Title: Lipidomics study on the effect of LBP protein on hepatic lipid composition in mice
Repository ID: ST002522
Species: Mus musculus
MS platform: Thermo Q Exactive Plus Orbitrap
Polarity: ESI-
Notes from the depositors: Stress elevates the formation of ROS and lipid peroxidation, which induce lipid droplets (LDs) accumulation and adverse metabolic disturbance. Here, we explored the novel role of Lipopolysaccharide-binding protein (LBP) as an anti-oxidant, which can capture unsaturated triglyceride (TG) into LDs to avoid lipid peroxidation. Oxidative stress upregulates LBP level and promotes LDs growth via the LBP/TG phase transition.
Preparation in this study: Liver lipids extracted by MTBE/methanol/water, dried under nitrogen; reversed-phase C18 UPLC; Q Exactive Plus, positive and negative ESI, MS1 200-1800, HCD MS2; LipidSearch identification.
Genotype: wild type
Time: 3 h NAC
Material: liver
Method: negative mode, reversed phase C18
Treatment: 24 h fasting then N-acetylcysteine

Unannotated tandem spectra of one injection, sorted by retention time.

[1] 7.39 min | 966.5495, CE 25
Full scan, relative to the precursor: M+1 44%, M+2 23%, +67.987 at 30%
VERY STRONG, >50%: 112.9847
MEDIUM, 4-15%: 410.0605,358.9520,231.8823,180.0859,144.8899,93.0225,75.8860

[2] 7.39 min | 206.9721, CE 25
VERY STRONG, >50%: 162.9821
STRONG, 15-50%: 206.9723
MEDIUM, 4-15%: 163.0764,163.0037,121.0285,118.9922
WEAK, <4%: 165.0863,163.1137,139.0061,135.0806,119.0485,105.9322

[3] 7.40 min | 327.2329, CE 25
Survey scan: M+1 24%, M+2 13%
VERY STRONG, >50%: 327.2281,283.2423
STRONG, 15-50%: 301.2069,229.1960,165.1863,110.9281,100.8503,75.0076

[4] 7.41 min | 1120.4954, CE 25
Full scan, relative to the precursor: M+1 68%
VERY STRONG, >50%: 180.9720,112.9847
STRONG, 15-50%: 661.9623,582.0770,458.0904,301.2100,248.9604,187.8162,84.8722

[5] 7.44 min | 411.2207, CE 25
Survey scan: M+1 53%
VERY STRONG, >50%: 411.2213
STRONG, 15-50%: 301.2097,116.9272
MEDIUM, 4-15%: 301.2436,99.9243

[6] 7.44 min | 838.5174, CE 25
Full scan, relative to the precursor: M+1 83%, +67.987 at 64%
VERY STRONG, >50%: 327.2313,303.2325
STRONG, 15-50%: 788.5216,301.2266,283.2423,253.2174,175.0170
MEDIUM, 4-15%: 106.9281

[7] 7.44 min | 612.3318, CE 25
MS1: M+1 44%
VERY STRONG, >50%: 480.2940
STRONG, 15-50%: 327.2328,303.0530,231.8129,201.8146

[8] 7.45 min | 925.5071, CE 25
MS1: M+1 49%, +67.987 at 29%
VERY STRONG, >50%: 857.5186
MEDIUM, 4-15%: 865.5597,553.2762,391.2258,303.2328,255.2325,241.0114,152.9953
WEAK, <4%: 330.2539,329.2485,328.2356,327.2345,223.0009

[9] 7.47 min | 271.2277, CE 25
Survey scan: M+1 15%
VERY STRONG, >50%: 271.2278
MEDIUM, 4-15%: 225.2219

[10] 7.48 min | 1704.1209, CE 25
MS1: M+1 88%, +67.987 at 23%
VERY STRONG, >50%: 814.5402,327.2329,279.2328
STRONG, 15-50%: 283.2435
MEDIUM, 4-15%: 504.3099
WEAK, <4%: 874.5601,301.2435,301.2033,224.0685,168.0431,90.5035

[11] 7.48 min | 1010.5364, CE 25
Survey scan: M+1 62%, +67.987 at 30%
VERY STRONG, >50%: 112.9846
MEDIUM, 4-15%: 301.2283,180.9726
WEAK, <4%: 706.0544,509.1670,306.9579

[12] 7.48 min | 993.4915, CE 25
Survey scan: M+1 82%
VERY STRONG, >50%: 857.5195,301.2225
MEDIUM, 4-15%: 553.2722,197.1978,173.8995

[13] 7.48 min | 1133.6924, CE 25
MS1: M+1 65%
VERY STRONG, >50%: 1133.6866
STRONG, 15-50%: 301.2382,301.2006
MEDIUM, 4-15%: 875.5388,860.2985,468.7653,438.0923,254.8396

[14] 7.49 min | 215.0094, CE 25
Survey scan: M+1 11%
VERY STRONG, >50%: 215.0093
WEAK, <4%: 215.1274,214.9599

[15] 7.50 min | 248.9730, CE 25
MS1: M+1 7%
VERY STRONG, >50%: 248.9730
WEAK, <4%: 249.1497,249.0357,248.9120

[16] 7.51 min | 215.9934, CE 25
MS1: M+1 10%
VERY STRONG, >50%: 215.9934
WEAK, <4%: 144.0081

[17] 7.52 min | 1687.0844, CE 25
VERY STRONG, >50%: 857.5193
MEDIUM, 4-15%: 553.2808,391.2246,303.2335,255.2335,241.0116
WEAK, <4%: 301.2155,229.0179,223.0004,152.9954,95.2796,78.9578

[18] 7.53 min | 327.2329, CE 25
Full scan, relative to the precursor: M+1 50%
VERY STRONG, >50%: 327.2292,301.2292,283.2441
STRONG, 15-50%: 322.9492,165.2086,144.8793,117.8812,110.9269,91.0877,75.0077

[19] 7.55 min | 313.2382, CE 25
VERY STRONG, >50%: 313.2386,75.0076
STRONG, 15-50%: 269.2120,255.2312
MEDIUM, 4-15%: 305.7300,301.2009,241.9819,145.0674

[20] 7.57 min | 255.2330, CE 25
VERY STRONG, >50%: 255.2326
MEDIUM, 4-15%: 255.1978,255.1608,255.1247

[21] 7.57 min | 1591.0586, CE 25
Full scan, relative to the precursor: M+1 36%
VERY STRONG, >50%: 761.4955,760.4937,327.2326,253.2169
STRONG, 15-50%: 450.2640,328.2366,301.2090,283.2424,254.2213
MEDIUM, 4-15%: 1079.3228,179.1941,144.8919,140.0115,97.9043

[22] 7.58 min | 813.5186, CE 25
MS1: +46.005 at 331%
VERY STRONG, >50%: 813.5199,329.2398,328.2374,327.2332,305.2399,304.2371,303.2341
STRONG, 15-50%: 753.5227,408.1032,306.2427,301.2134,285.2511,284.2474,279.2309

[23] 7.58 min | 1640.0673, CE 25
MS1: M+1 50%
VERY STRONG, >50%: 810.5089,327.2324,303.2329
STRONG, 15-50%: 402.1459,283.2427
MEDIUM, 4-15%: 713.1287,500.2816,334.2975

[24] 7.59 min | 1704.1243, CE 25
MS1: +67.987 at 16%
VERY STRONG, >50%: 815.5420,814.5403,327.2331,279.2326
STRONG, 15-50%: 504.3108,328.2357,283.2430
MEDIUM, 4-15%: 505.3139,303.2326,301.2314,284.2460,280.2368,229.1953,90.5040

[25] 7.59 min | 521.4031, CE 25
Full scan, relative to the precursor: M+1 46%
VERY STRONG, >50%: 521.4032
WEAK, <4%: 479.0846,301.2119,289.2863

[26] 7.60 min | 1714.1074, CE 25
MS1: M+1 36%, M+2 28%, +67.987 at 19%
VERY STRONG, >50%: 884.5370,883.5338
STRONG, 15-50%: 303.2329,281.2487,241.0116
MEDIUM, 4-15%: 579.2953,417.2422,282.2524,152.9951,78.9578
WEAK, <4%: 297.0380,222.9995,98.2820,98.1699

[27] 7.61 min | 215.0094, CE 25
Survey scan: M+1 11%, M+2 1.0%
VERY STRONG, >50%: 215.0094
WEAK, <4%: 215.1277,215.0590,215.0480,214.9604

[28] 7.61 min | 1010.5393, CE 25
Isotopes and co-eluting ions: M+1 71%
VERY STRONG, >50%: 112.9847
MEDIUM, 4-15%: 774.1444,301.2357,180.9724,144.8923
WEAK, <4%: 677.6439,333.2448

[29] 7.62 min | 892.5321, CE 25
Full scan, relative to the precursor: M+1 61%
VERY STRONG, >50%: 112.9848
MEDIUM, 4-15%: 834.5256,683.0690,583.8983,563.4855,544.0620,301.2077,277.9200,191.9534,110.9274

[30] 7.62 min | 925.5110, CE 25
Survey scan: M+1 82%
VERY STRONG, >50%: 857.5212
STRONG, 15-50%: 301.2371,152.9945
MEDIUM, 4-15%: 925.5234,479.0083,467.5049,389.0894,342.6523,303.2314,255.2339,241.0125,78.9582

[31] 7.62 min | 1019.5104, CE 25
VERY STRONG, >50%: 883.5371
MEDIUM, 4-15%: 926.8751,646.8359,352.2776,303.2329,301.2204,281.2499,241.0131,168.0274

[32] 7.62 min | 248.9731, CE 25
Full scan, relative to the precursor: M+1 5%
VERY STRONG, >50%: 248.9732
WEAK, <4%: 249.0338,248.9113

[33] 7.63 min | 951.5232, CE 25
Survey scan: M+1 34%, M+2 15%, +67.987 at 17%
VERY STRONG, >50%: 883.5353
MEDIUM, 4-15%: 579.2968,417.2414,303.2328,281.2482,241.0121
WEAK, <4%: 223.0002

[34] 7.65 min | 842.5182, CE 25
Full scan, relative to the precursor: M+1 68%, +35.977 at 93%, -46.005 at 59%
VERY STRONG, >50%: 112.9845
MEDIUM, 4-15%: 782.5333,756.1323,319.2271,150.0594

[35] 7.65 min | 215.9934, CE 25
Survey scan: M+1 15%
VERY STRONG, >50%: 215.9931
WEAK, <4%: 144.0079

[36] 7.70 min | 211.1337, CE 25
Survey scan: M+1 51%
VERY STRONG, >50%: 211.1337
STRONG, 15-50%: 178.8574,167.1431,167.1067,167.0701
MEDIUM, 4-15%: 168.0365,160.9114,139.0762,122.0278

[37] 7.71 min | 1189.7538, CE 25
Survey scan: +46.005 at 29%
VERY STRONG, >50%: 1189.7556
STRONG, 15-50%: 1171.7467,971.5945,233.1545
MEDIUM, 4-15%: 983.5786,913.5788,753.4237,535.2575,257.1547,205.1595
WEAK, <4%: 904.0515,844.2227,324.1299,152.1771

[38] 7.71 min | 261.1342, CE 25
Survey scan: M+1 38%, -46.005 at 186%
VERY STRONG, >50%: 187.0974
STRONG, 15-50%: 261.1342,125.0958
MEDIUM, 4-15%: 210.1815,110.1219,96.0266

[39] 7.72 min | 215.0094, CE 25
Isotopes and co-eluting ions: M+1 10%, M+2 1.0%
VERY STRONG, >50%: 215.0094
WEAK, <4%: 215.1271,215.0587

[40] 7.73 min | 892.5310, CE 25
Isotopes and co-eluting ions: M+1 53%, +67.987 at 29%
VERY STRONG, >50%: 112.9846
STRONG, 15-50%: 892.5349,301.2295
MEDIUM, 4-15%: 736.3509,676.4602,533.4860,383.4604,327.2349,301.1937,138.0670

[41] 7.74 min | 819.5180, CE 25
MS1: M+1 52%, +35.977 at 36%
VERY STRONG, >50%: 819.5233,327.2320
STRONG, 15-50%: 301.2383,283.2428,281.2487
MEDIUM, 4-15%: 736.2897,653.6689,436.6938,313.0662,304.2370,303.2326,255.2345,214.1747

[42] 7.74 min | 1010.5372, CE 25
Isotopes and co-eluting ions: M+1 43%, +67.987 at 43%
VERY STRONG, >50%: 112.9847
MEDIUM, 4-15%: 793.7225,321.9537,301.2264,104.8561

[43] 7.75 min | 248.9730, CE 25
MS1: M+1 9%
VERY STRONG, >50%: 248.9730
WEAK, <4%: 112.9847

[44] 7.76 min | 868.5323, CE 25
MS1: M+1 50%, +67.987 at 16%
VERY STRONG, >50%: 112.9847
MEDIUM, 4-15%: 301.2161
WEAK, <4%: 427.4357,303.2336,279.2336,129.1026

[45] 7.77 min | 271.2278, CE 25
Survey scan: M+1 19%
VERY STRONG, >50%: 271.2281
MEDIUM, 4-15%: 225.2216

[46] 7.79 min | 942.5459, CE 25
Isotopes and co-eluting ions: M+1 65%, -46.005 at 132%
VERY STRONG, >50%: 112.9847
STRONG, 15-50%: 905.0623,759.6738,751.1450,416.2933,209.7869
MEDIUM, 4-15%: 393.6501,196.1787,144.8987

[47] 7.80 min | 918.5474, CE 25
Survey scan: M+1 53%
VERY STRONG, >50%: 112.9847
MEDIUM, 4-15%: 918.5376,327.2339,301.2355,279.2336
WEAK, <4%: 790.5448,303.2339

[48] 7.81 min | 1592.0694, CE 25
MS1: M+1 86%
VERY STRONG, >50%: 786.5087,327.2329,279.2330
STRONG, 15-50%: 283.2430
MEDIUM, 4-15%: 476.2789,229.1956,196.0375,140.0105
WEAK, <4%: 458.2689,87.3891,78.9579

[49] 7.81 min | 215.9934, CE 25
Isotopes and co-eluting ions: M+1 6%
VERY STRONG, >50%: 215.9931
WEAK, <4%: 144.0083

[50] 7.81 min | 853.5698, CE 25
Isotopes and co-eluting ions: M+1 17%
VERY STRONG, >50%: 793.5491,305.2394,304.2364,303.2332
STRONG, 15-50%: 306.2422,281.2395,280.2363,279.2330
MEDIUM, 4-15%: 792.5457,791.5431,506.3135,505.3132,282.2414,260.2466

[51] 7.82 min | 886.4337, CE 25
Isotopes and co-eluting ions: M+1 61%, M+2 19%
VERY STRONG, >50%: 886.4279,868.4186,826.3856,542.1955,279.2325
STRONG, 15-50%: 540.1816,327.2329,301.2161,196.8943,196.0380,179.8918,152.9948,141.9596,78.9579

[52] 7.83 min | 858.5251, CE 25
VERY STRONG, >50%: 858.5201
STRONG, 15-50%: 771.4971,331.2639,152.9949
MEDIUM, 4-15%: 485.2662,467.2565,307.2614,303.2326,241.0105,119.9134,99.1280,76.0799

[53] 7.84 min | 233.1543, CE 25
VERY STRONG, >50%: 233.1543
MEDIUM, 4-15%: 188.9412,176.9411,159.0653,116.9195,100.9248
WEAK, <4%: 145.9222,144.9506,123.0428,115.9202,99.9248,97.0649

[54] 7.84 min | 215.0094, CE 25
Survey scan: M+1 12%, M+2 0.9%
VERY STRONG, >50%: 215.0094
WEAK, <4%: 215.1268,215.0572,215.0484,214.9599

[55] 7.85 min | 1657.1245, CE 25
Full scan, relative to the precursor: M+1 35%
VERY STRONG, >50%: 791.5438,790.5403,303.2328
STRONG, 15-50%: 304.2364,279.2327
MEDIUM, 4-15%: 504.3110,301.2480,301.2085,280.2360,259.2435
WEAK, <4%: 678.3210,602.8934,355.9535,87.8372

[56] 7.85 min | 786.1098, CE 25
VERY STRONG, >50%: 327.2329,279.2329
STRONG, 15-50%: 476.2785,283.2431
MEDIUM, 4-15%: 229.1964,196.0378,140.0111
WEAK, <4%: 458.2686,303.2331,301.2276

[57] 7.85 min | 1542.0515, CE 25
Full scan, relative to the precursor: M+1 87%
VERY STRONG, >50%: 786.5094,327.2332,279.2325
STRONG, 15-50%: 476.2772,283.2437
MEDIUM, 4-15%: 690.8846,327.1910,303.2318,229.5153,229.1940,196.0363,140.0108,87.3894
WEAK, <4%: 639.1675

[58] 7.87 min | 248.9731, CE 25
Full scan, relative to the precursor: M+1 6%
VERY STRONG, >50%: 248.9731
WEAK, <4%: 249.1502,249.0356,248.9125

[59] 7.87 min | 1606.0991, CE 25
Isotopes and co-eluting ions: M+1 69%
VERY STRONG, >50%: 790.5413,740.5257,303.2337,279.2329
STRONG, 15-50%: 253.2179
MEDIUM, 4-15%: 1424.7715,1254.2792,787.5117,567.9495,478.2929,327.2407,119.4463,110.3292,75.3039

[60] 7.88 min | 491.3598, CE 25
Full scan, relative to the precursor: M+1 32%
VERY STRONG, >50%: 301.2212,234.1100,167.9615,143.8558
